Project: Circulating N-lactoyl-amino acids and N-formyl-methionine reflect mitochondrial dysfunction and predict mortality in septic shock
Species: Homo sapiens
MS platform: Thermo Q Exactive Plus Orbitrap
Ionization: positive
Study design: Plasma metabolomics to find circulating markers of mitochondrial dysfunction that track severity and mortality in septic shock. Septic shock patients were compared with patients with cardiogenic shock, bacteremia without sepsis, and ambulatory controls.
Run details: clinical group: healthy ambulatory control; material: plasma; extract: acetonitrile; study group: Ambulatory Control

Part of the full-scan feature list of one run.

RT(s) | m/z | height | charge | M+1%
223 | 204.087 | 2.9e5 | - | -
223 | 405.118 | 2.8e5 | 1 | 27
223 | 239.091 | 2.8e5 | - | -
223 | 170.970 | 2.7e5 | - | -
223 | 97.076 | 2.6e5 | - | -
223 | 153.041 | 2.5e5 | - | -
223 | 500.285 | 2.3e5 | - | -
223 | 142.123 | 2.2e5 | - | -
223 | 141.066 | 2.2e5 | - | -
223 | 186.076 | 2.0e5 | - | -
223 | 229.086 | 2.0e5 | - | -
223 | 151.039 | 1.8e5 | - | -
223 | 170.058 | 1.7e5 | - | -
223 | 190.107 | 1.6e5 | - | -
223 | 422.144 | 1.4e5 | - | -
223 | 138.055 | 1.2e5 | - | -
223 | 124.112 | 1.2e5 | - | -
223 | 152.047 | 1.1e5 | - | -
223 | 172.097 | 1.0e5 | - | -
223 | 153.091 | 1.0e5 | - | -
223 | 174.076 | 1.0e5 | - | -
223 | 168.066 | 9.8e4 | - | -
223 | 181.072 | 9.5e4 | - | -
223 | 96.068 | 9.4e4 | - | -
223 | 222.097 | 9.1e4 | - | -
223 | 140.082 | 9.0e4 | - | -
223 | 135.080 | 7.4e4 | - | -
223 | 155.070 | 7.4e4 | - | -
223 | 126.055 | 7.2e4 | - | -
223 | 81.034 | 6.2e4 | - | -
223 | 119.086 | 5.9e4 | - | -
223 | 224.049 | 5.8e4 | - | -
223 | 95.060 | 5.0e4 | - | -
223 | 127.087 | 4.1e4 | - | -
223 | 196.054 | 4.1e4 | - | -
225 | 187.071 | 4.3e5 | 1 | 16
225 | 272.186 | 3.9e5 | 1 | 15
225 | 258.170 | 3.8e5 | 1 | 14
225 | 255.098 | 3.7e5 | - | -
225 | 182.048 | 3.3e5 | - | -
